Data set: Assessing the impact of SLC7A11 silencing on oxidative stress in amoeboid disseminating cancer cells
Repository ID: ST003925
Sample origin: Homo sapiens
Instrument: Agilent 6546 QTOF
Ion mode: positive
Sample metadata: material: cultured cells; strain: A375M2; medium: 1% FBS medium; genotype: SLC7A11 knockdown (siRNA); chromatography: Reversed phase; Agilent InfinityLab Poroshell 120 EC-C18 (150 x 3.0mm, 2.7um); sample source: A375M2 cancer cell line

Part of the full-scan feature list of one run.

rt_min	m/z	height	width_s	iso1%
10.49	1067.520	6.2e3	10	-
10.49	980.226	6.1e3	6	-
10.49	998.797	5.8e3	7	-
10.49	1097.389	5.7e3	11	-
10.51	980.638	8.6e3	6	-
10.51	980.470	7.8e3	5	-
10.51	947.642	7.6e3	9	-
10.51	1150.514	7.0e3	9	-
10.51	1075.327	6.4e3	13	-
10.51	1067.603	5.3e3	7	-
10.52	302.890	5.5e3	26	-
10.52	1014.632	5.5e3	10	-
10.54	1006.745	6.7e3	10	82
10.54	856.670	5.4e3	8	-
10.54	1082.336	5.2e3	7	-
10.56	384.202	2.5e4	6	-
10.56	745.413	1.8e4	5	-
10.56	1082.066	6.9e3	8	-
10.62	110.008	5.5e3	13	-
10.64	269.111	7.0e3	5	-
10.64	410.815	5.7e3	18	-
10.66	406.215	1.9e4	5	-
10.66	789.439	8.8e3	5	-
10.66	249.155	7.1e3	27	-
10.67	873.828	9.4e3	5	-
10.67	931.611	5.5e3	7	-
10.69	230.046	1.3e4	14	-
10.69	822.425	7.5e3	8	-
10.69	611.320	6.4e3	4	-
10.69	176.979	6.2e3	23	-
10.69	873.771	5.9e3	8	-
10.69	822.194	5.8e3	13	-
10.69	822.259	5.7e3	8	-
10.69	823.603	5.5e3	8	-
10.71	873.702	8.5e3	12	-
10.71	896.953	8.3e3	8	-
10.71	815.600	7.9e3	6	-
10.71	873.575	7.0e3	12	-
10.71	252.863	6.7e3	23	-
10.71	776.681	6.3e3	10	-
